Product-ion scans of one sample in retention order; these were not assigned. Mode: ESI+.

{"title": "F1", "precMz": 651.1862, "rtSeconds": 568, "peak_list": [[133.170, 34], [187.187, 31], [233.219, 33], [240.853, 45], [261.275, 67], [265.312, 37], [277.317, 33], [293.358, 42], [297.281, 36], [310.356, 43], [333.340, 39], [337.316, 999], [338.320, 245], [339.320, 84], [365.112, 31], [365.372, 62], [366.368, 46], [416.100, 37], [461.677, 36], [647.856, 39], [649.304, 43], [649.395, 51]]}

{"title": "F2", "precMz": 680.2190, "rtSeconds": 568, "peak_list": [[261.274, 30], [337.316, 458], [338.322, 103], [339.326, 48], [365.366, 999], [366.370, 246], [367.371, 48], [678.002, 64]]}

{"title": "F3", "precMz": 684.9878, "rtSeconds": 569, "peak_list": [[115.149, 283], [173.207, 999], [174.210, 461], [231.268, 354], [269.803, 255], [270.301, 312], [272.282, 290], [289.335, 340], [298.831, 737], [309.373, 361], [326.362, 212], [338.213, 319], [340.227, 212], [357.178, 241], [365.251, 269], [366.251, 390], [367.256, 340], [443.981, 297], [519.561, 404], [664.655, 248], [681.775, 269], [682.660, 220]]}

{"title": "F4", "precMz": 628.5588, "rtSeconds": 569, "peak_list": [[105.068, 97], [107.118, 70], [117.129, 70], [123.113, 100], [133.129, 118], [149.183, 82], [185.185, 79], [271.061, 103], [281.334, 999], [282.338, 233], [295.353, 82], [313.375, 76], [337.210, 121], [368.881, 76], [375.461, 191], [581.650, 94], [599.732, 76], [611.751, 224], [612.755, 148], [613.660, 127], [625.307, 73], [625.748, 112]]}

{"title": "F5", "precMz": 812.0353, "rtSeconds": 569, "peak_list": [[115.112, 50], [115.147, 143], [116.151, 43], [117.128, 111], [173.207, 198], [175.186, 46], [214.215, 43], [231.269, 51], [232.270, 46], [283.351, 81], [289.325, 63], [337.209, 134], [347.383, 51], [365.251, 286], [366.250, 47], [429.419, 47], [496.551, 47], [589.671, 45], [801.359, 47], [801.868, 65], [809.869, 999], [810.373, 906]]}

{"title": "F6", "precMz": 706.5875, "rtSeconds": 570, "peak_list": [[141.110, 26], [163.073, 45], [164.074, 26], [173.153, 21], [227.197, 57], [255.229, 23], [261.106, 40], [283.258, 108], [284.265, 22], [365.134, 999], [366.136, 238], [367.138, 71], [703.505, 25]]}

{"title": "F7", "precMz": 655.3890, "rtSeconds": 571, "peak_list": [[117.129, 169], [175.184, 185], [177.139, 177], [233.158, 177], [243.751, 169], [267.203, 169], [267.235, 177], [279.286, 169], [281.347, 217], [299.828, 201], [308.323, 201], [309.370, 282], [311.354, 201], [311.387, 177], [321.366, 226], [337.209, 999], [338.215, 814], [339.213, 322], [367.419, 177], [447.166, 177], [587.657, 177], [653.741, 217]]}

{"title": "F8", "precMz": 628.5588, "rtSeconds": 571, "peak_list": [[99.073, 84], [107.116, 74], [111.149, 74], [121.137, 105], [123.153, 80], [177.163, 77], [214.224, 84], [219.277, 118], [247.293, 87], [258.324, 74], [267.314, 182], [281.333, 999], [282.340, 294], [283.347, 136], [295.351, 145], [301.254, 111], [337.203, 93], [359.368, 84], [611.750, 362], [612.749, 80], [613.736, 87], [626.667, 77]]}

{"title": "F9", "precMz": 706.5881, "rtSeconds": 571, "peak_list": [[105.067, 30], [163.123, 21], [173.204, 44], [227.271, 37], [251.241, 25], [255.312, 42], [261.190, 64], [282.340, 25], [283.347, 50], [337.224, 24], [365.250, 999], [366.252, 209], [367.255, 31], [704.215, 36], [704.706, 28]]}

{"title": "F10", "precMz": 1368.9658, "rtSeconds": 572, "peak_list": [[101.126, 552], [115.146, 684], [117.125, 789], [231.255, 579], [237.183, 526], [308.955, 526], [317.234, 658], [355.174, 999], [356.186, 526], [361.138, 552], [365.223, 684], [366.932, 526], [435.503, 552], [448.243, 579], [512.896, 605], [568.677, 579], [595.439, 579], [641.646, 605], [699.710, 631], [801.955, 631], [980.836, 552], [1367.436, 552]]}

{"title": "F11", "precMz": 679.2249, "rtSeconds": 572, "peak_list": [[173.205, 32], [233.246, 23], [261.191, 38], [337.210, 452], [337.341, 20], [338.212, 102], [339.215, 28], [365.250, 999], [366.254, 234], [367.255, 34], [676.818, 23]]}

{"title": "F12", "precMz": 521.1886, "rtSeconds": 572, "peak_list": [[99.009, 999], [116.152, 611], [133.129, 638], [145.145, 583], [165.978, 527], [179.151, 694], [184.946, 527], [197.064, 694], [227.272, 583], [229.282, 638], [239.208, 888], [242.919, 555], [250.975, 527], [261.185, 583], [315.282, 527], [357.163, 583], [379.412, 444], [477.460, 611], [478.471, 971], [505.604, 527], [519.515, 805], [519.571, 555]]}

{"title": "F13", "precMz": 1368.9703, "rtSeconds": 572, "peak_list": [[117.127, 494], [133.125, 230], [173.206, 999], [208.980, 264], [217.153, 218], [278.008, 218], [307.361, 218], [319.050, 218], [325.325, 230], [337.206, 253], [347.078, 230], [369.875, 218], [522.402, 230], [524.658, 276], [525.506, 218], [699.195, 253], [720.845, 299], [818.381, 368], [942.851, 230], [972.040, 241], [992.712, 253], [1003.442, 230]]}

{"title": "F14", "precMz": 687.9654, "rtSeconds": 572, "peak_list": [[115.146, 247], [117.125, 289], [173.208, 693], [175.185, 149], [231.266, 476], [233.249, 259], [240.773, 310], [243.251, 298], [255.316, 166], [269.802, 264], [289.321, 166], [291.305, 153], [298.836, 187], [301.313, 200], [308.334, 166], [365.246, 157], [627.676, 170], [685.233, 999], [685.608, 153], [685.737, 570], [685.857, 174], [686.238, 412]]}

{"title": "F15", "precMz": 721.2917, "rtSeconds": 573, "peak_list": [[105.068, 489], [111.114, 553], [169.137, 553], [173.203, 765], [177.144, 872], [231.267, 574], [235.761, 510], [240.774, 616], [251.130, 489], [253.318, 489], [267.240, 638], [270.294, 574], [283.354, 659], [284.357, 829], [301.307, 574], [309.372, 977], [327.864, 999], [329.791, 510], [335.361, 531], [365.246, 701], [379.271, 574], [381.230, 935]]}

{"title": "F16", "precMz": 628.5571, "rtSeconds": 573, "peak_list": [[93.096, 80], [111.115, 80], [111.147, 76], [129.167, 89], [213.247, 76], [219.280, 108], [253.291, 111], [254.294, 83], [266.960, 73], [267.318, 118], [281.335, 999], [282.339, 200], [295.348, 127], [330.339, 89], [357.443, 111], [432.269, 76], [441.455, 127], [461.915, 73], [611.757, 264], [612.761, 105], [614.642, 105], [626.685, 127]]}

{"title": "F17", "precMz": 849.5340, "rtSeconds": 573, "peak_list": [[111.075, 521], [164.134, 521], [202.930, 564], [259.287, 586], [262.296, 630], [272.302, 608], [283.353, 999], [326.197, 564], [365.250, 890], [366.253, 652], [509.468, 564], [510.463, 673], [519.613, 717], [523.284, 564], [578.566, 652], [698.707, 543], [699.201, 890], [699.697, 782], [723.649, 564], [845.757, 543], [846.915, 608], [847.878, 890]]}

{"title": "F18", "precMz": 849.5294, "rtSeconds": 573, "peak_list": [[115.106, 483], [129.054, 419], [175.134, 387], [255.233, 483], [256.163, 403], [283.261, 709], [352.900, 451], [365.139, 999], [366.136, 387], [451.231, 435], [469.250, 387], [509.304, 983], [510.328, 419], [533.413, 580], [537.858, 435], [697.004, 451], [698.483, 419], [724.446, 515], [725.424, 500], [845.614, 951], [846.619, 838], [847.164, 596]]}

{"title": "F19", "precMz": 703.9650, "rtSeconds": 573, "peak_list": [[115.108, 35], [163.073, 27], [173.156, 25], [227.197, 25], [255.230, 24], [261.108, 40], [283.261, 43], [309.278, 104], [310.284, 41], [337.111, 21], [343.156, 24], [360.173, 30], [365.134, 999], [366.136, 133], [403.243, 25], [699.985, 36], [700.497, 38], [700.996, 38], [701.525, 41]]}

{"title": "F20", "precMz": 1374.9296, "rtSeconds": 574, "peak_list": [[107.966, 344], [116.111, 360], [233.154, 508], [237.114, 344], [256.173, 393], [257.230, 360], [276.920, 426], [337.862, 377], [365.150, 360], [425.069, 360], [430.093, 393], [483.141, 360], [633.552, 344], [636.478, 344], [698.480, 491], [824.833, 442], [917.530, 377], [1355.615, 409], [1370.040, 835], [1371.036, 999], [1372.049, 590], [1373.052, 524]]}

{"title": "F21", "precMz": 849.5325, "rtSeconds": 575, "peak_list": [[183.155, 245], [189.140, 265], [215.177, 255], [215.214, 255], [233.152, 245], [241.289, 245], [268.193, 255], [283.355, 999], [290.939, 255], [337.210, 500], [342.319, 245], [365.247, 408], [371.314, 245], [509.467, 602], [524.507, 235], [577.548, 438], [698.702, 347], [723.652, 632], [724.672, 469], [727.711, 265], [770.742, 316], [846.889, 489]]}

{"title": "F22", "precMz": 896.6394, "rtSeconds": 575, "peak_list": [[115.147, 243], [117.125, 453], [163.127, 243], [173.040, 260], [173.208, 999], [232.942, 210], [233.246, 327], [240.773, 210], [251.126, 218], [269.333, 462], [299.332, 269], [365.247, 353], [366.256, 302], [433.433, 277], [482.544, 218], [585.614, 227], [698.708, 218], [815.328, 302], [892.485, 260], [893.991, 210], [894.961, 319], [894.997, 302]]}

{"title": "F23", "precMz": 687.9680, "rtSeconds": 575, "peak_list": [[115.145, 370], [117.126, 413], [173.207, 999], [217.261, 133], [231.267, 202], [232.272, 168], [233.246, 220], [240.769, 271], [241.276, 129], [250.281, 185], [269.800, 207], [270.305, 202], [295.352, 164], [298.831, 263], [315.243, 151], [328.362, 194], [365.251, 129], [604.719, 142], [685.232, 758], [685.641, 177], [685.727, 560], [686.233, 508]]}

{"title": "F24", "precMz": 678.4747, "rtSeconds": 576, "peak_list": [[117.127, 23], [173.207, 32], [175.187, 26], [233.151, 34], [243.169, 31], [261.190, 21], [262.194, 23], [283.352, 41], [307.373, 25], [337.211, 679], [338.214, 99], [339.218, 44], [365.251, 999], [366.254, 229], [367.254, 22], [469.477, 20], [663.665, 20], [675.682, 27], [676.827, 47]]}

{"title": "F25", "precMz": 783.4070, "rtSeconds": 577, "peak_list": [[115.111, 62], [161.056, 62], [173.114, 80], [173.149, 109], [175.012, 67], [175.126, 70], [193.162, 65], [255.150, 65], [280.185, 75], [318.219, 70], [337.104, 999], [338.106, 96], [353.155, 158], [365.137, 226], [367.251, 78], [409.226, 75], [423.358, 67], [465.283, 153], [595.414, 101], [634.465, 80], [698.488, 99], [781.594, 80]]}

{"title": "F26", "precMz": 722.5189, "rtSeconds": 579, "peak_list": [[117.127, 238], [133.130, 210], [173.206, 322], [177.147, 189], [240.777, 189], [261.190, 182], [273.261, 189], [283.350, 999], [284.357, 293], [307.359, 293], [312.387, 182], [337.209, 426], [345.249, 266], [365.249, 238], [381.236, 391], [381.381, 245], [400.306, 189], [564.697, 189], [587.647, 210], [720.106, 189], [720.767, 252], [720.856, 231]]}

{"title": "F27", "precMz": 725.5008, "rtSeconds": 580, "peak_list": [[115.111, 82], [173.152, 115], [175.134, 53], [231.191, 60], [233.173, 55], [295.266, 50], [298.733, 47], [328.270, 47], [337.104, 147], [338.103, 82], [365.136, 78], [381.117, 52], [445.267, 47], [714.039, 64], [714.544, 63], [722.325, 116], [722.554, 999], [722.868, 61], [723.052, 687], [723.232, 58], [723.327, 141], [723.558, 430]]}

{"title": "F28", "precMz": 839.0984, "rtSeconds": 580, "peak_list": [[111.110, 238], [117.088, 375], [159.134, 293], [173.151, 522], [191.180, 238], [227.201, 669], [233.175, 256], [269.251, 284], [279.085, 357], [297.090, 367], [337.103, 660], [338.100, 312], [365.136, 999], [805.383, 284], [835.551, 266], [835.703, 238], [836.548, 339], [836.623, 357], [836.718, 449], [837.306, 284], [837.540, 247], [837.586, 247]]}

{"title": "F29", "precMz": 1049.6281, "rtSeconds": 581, "peak_list": [[111.039, 583], [123.112, 638], [132.982, 583], [205.221, 694], [336.217, 666], [341.201, 694], [353.188, 694], [397.344, 721], [563.349, 777], [606.354, 611], [709.417, 999], [727.481, 611], [825.693, 833], [881.565, 777], [901.630, 805], [923.536, 943], [984.443, 611], [988.364, 666], [1045.720, 638], [1046.702, 860], [1046.785, 916], [1047.262, 611]]}

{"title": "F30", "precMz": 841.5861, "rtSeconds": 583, "peak_list": [[115.112, 124], [117.089, 258], [131.104, 85], [173.151, 424], [175.130, 127], [227.199, 134], [231.193, 121], [233.175, 95], [279.083, 150], [297.099, 91], [327.754, 131], [337.102, 180], [341.266, 144], [342.269, 124], [365.141, 147], [427.314, 124], [615.497, 124], [627.477, 91], [757.646, 88], [838.633, 744], [839.136, 999], [839.641, 558]]}

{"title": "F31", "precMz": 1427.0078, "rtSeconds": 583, "peak_list": [[97.066, 350], [107.966, 403], [115.112, 982], [116.113, 350], [157.124, 421], [173.152, 999], [175.134, 403], [226.970, 438], [243.947, 421], [250.896, 368], [258.946, 456], [271.917, 386], [361.029, 403], [365.136, 350], [367.007, 438], [527.566, 350], [539.760, 386], [573.829, 386], [615.491, 421], [616.381, 386], [753.481, 368], [877.360, 386]]}

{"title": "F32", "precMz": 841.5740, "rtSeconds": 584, "peak_list": [[115.109, 122], [117.087, 116], [159.134, 71], [173.153, 193], [175.132, 77], [227.200, 132], [231.193, 103], [261.081, 69], [261.203, 74], [327.763, 77], [337.101, 166], [339.110, 71], [365.138, 90], [555.387, 103], [615.496, 77], [622.418, 71], [763.609, 79], [830.115, 87], [838.499, 79], [838.637, 999], [839.136, 999], [839.639, 719]]}

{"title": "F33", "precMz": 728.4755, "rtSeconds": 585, "peak_list": [[117.090, 27], [173.152, 69], [185.136, 20], [214.154, 45], [231.198, 32], [272.197, 28], [309.277, 37], [337.105, 23], [365.130, 22], [717.031, 27], [718.027, 27], [724.559, 63], [725.030, 793], [725.530, 999], [726.033, 613], [726.171, 20], [726.535, 204]]}

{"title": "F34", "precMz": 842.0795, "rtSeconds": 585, "peak_list": [[115.112, 131], [117.090, 117], [173.148, 251], [227.200, 191], [231.193, 137], [233.171, 282], [241.214, 208], [269.719, 90], [279.088, 121], [291.088, 94], [298.102, 117], [337.102, 94], [338.108, 97], [341.269, 127], [366.140, 148], [615.501, 90], [771.639, 137], [838.637, 875], [839.133, 999], [839.485, 90], [839.637, 533], [840.145, 456]]}

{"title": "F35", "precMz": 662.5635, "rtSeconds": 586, "peak_list": [[98.981, 106], [111.116, 106], [214.157, 102], [227.200, 381], [231.195, 173], [233.084, 110], [241.197, 106], [255.228, 440], [256.227, 114], [269.245, 236], [270.251, 220], [283.260, 999], [284.266, 370], [286.197, 106], [286.285, 102], [298.736, 102], [310.281, 161], [365.132, 212], [387.302, 122], [460.369, 114], [645.568, 201], [660.580, 216]]}

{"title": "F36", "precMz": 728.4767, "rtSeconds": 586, "peak_list": [[115.110, 51], [173.152, 47], [231.194, 30], [337.105, 24], [717.010, 36], [724.555, 22], [725.031, 687], [725.532, 999], [726.035, 636], [726.534, 158]]}

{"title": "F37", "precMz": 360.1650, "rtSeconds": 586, "peak_list": [[105.008, 22], [105.033, 400], [106.035, 59], [163.074, 999], [164.077, 178]]}

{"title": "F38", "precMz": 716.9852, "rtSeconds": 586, "peak_list": [[115.110, 358], [117.090, 240], [173.152, 999], [174.154, 162], [175.135, 215], [177.091, 274], [231.193, 651], [255.222, 147], [261.108, 157], [269.712, 215], [283.261, 274], [289.236, 166], [297.275, 176], [307.263, 274], [327.762, 235], [377.195, 162], [378.200, 176], [394.804, 171], [429.283, 147], [714.040, 588], [714.537, 725], [715.047, 407]]}

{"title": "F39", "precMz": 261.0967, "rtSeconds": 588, "peak_list": [[123.943, 500], [135.007, 552], [139.073, 578], [147.113, 526], [208.138, 605], [259.089, 999], [259.150, 420]]}

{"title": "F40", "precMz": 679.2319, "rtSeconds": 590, "peak_list": [[184.883, 30], [214.156, 28], [233.185, 30], [261.110, 38], [283.263, 34], [307.260, 33], [309.291, 30], [323.292, 36], [327.758, 34], [337.103, 460], [337.209, 29], [338.103, 92], [361.235, 28], [363.761, 30], [365.134, 999], [365.215, 31], [366.138, 216], [367.143, 71], [422.360, 28], [676.611, 52], [677.428, 29], [677.566, 60]]}

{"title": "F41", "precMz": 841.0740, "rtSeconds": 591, "peak_list": [[115.111, 226], [117.090, 62], [173.151, 330], [221.151, 64], [231.192, 91], [233.080, 64], [234.178, 97], [261.109, 97], [337.103, 438], [338.102, 121], [347.277, 124], [362.916, 72], [365.136, 137], [371.254, 97], [503.363, 99], [544.413, 64], [830.633, 75], [838.149, 67], [838.307, 67], [838.556, 78], [838.633, 945], [839.136, 999]]}

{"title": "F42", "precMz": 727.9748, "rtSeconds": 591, "peak_list": [[115.110, 46], [117.090, 30], [173.150, 74], [185.133, 29], [231.195, 41], [243.174, 27], [337.101, 51], [338.105, 24], [365.134, 24], [429.279, 27], [561.391, 23], [716.509, 21], [723.552, 21], [724.062, 43], [724.553, 26], [724.896, 31], [725.028, 999], [725.530, 784], [725.721, 21], [726.032, 403]]}

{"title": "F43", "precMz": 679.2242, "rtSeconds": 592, "peak_list": [[155.109, 33], [177.089, 33], [181.091, 38], [268.968, 33], [291.224, 33], [294.948, 37], [308.246, 31], [335.182, 36], [336.957, 31], [337.103, 589], [338.104, 150], [339.110, 56], [365.134, 999], [366.137, 215], [368.146, 41], [404.809, 31], [439.199, 34], [473.843, 36], [533.422, 31], [676.587, 40], [677.382, 31], [677.567, 185]]}

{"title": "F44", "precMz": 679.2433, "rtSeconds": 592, "peak_list": [[184.888, 23], [261.119, 21], [266.996, 21], [267.119, 22], [283.260, 29], [337.103, 570], [338.104, 103], [339.105, 31], [361.194, 23], [365.134, 999], [365.230, 23], [366.139, 298], [367.149, 61], [383.909, 22], [603.419, 23], [642.728, 24], [676.172, 27], [677.564, 60], [679.242, 24]]}

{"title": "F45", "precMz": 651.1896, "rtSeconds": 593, "peak_list": [[153.006, 53], [184.893, 50], [219.119, 53], [242.927, 43], [243.944, 48], [245.104, 53], [261.106, 53], [262.116, 53], [281.114, 50], [301.219, 33], [337.102, 999], [338.106, 201], [339.106, 113], [352.037, 48], [353.075, 53], [365.132, 70], [366.139, 33], [447.887, 58], [463.261, 55], [476.891, 48]]}

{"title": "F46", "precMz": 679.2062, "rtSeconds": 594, "peak_list": [[127.968, 54], [205.075, 42], [283.262, 42], [291.152, 44], [301.142, 57], [309.134, 40], [321.133, 42], [337.102, 676], [338.105, 224], [339.108, 67], [365.133, 999], [365.283, 44], [366.137, 258], [367.137, 71], [379.284, 55], [381.284, 40], [429.273, 48], [599.693, 46], [627.034, 40], [635.395, 48], [664.461, 42], [677.574, 59]]}

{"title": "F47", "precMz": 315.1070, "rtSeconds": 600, "peak_list": [[93.044, 56], [105.032, 466], [142.012, 56], [149.058, 999], [150.064, 81], [159.972, 58], [174.900, 49], [177.089, 586], [183.097, 51], [186.978, 60], [230.895, 56], [235.906, 74], [237.221, 58], [246.996, 53], [248.906, 51], [265.001, 56], [284.924, 51], [290.041, 58], [291.057, 56], [295.880, 51], [308.885, 51], [313.054, 51]]}

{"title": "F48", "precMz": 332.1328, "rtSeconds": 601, "peak_list": [[105.032, 202], [106.039, 34], [148.823, 28], [149.058, 999], [150.061, 120], [153.905, 30], [160.987, 30], [173.135, 25], [192.903, 26], [200.050, 30], [214.022, 25], [218.014, 26], [220.012, 25], [226.909, 26], [254.889, 30], [266.025, 28], [267.048, 26], [293.038, 26], [308.899, 26], [311.070, 33], [315.122, 38], [330.174, 28]]}

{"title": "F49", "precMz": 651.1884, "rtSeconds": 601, "peak_list": [[117.071, 51], [258.846, 58], [261.111, 86], [307.109, 56], [307.197, 51], [309.805, 56], [310.166, 58], [312.196, 61], [337.103, 999], [338.108, 153], [338.221, 51], [339.109, 104], [350.930, 51], [367.132, 61], [368.146, 51], [410.827, 56], [468.750, 53], [481.085, 64], [487.864, 56], [497.790, 61], [529.691, 58], [588.967, 53]]}

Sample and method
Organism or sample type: Homo sapiens
Acquired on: maXis
Preparation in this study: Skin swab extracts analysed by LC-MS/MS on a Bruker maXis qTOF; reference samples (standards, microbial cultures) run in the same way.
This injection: material: skin swab
Project: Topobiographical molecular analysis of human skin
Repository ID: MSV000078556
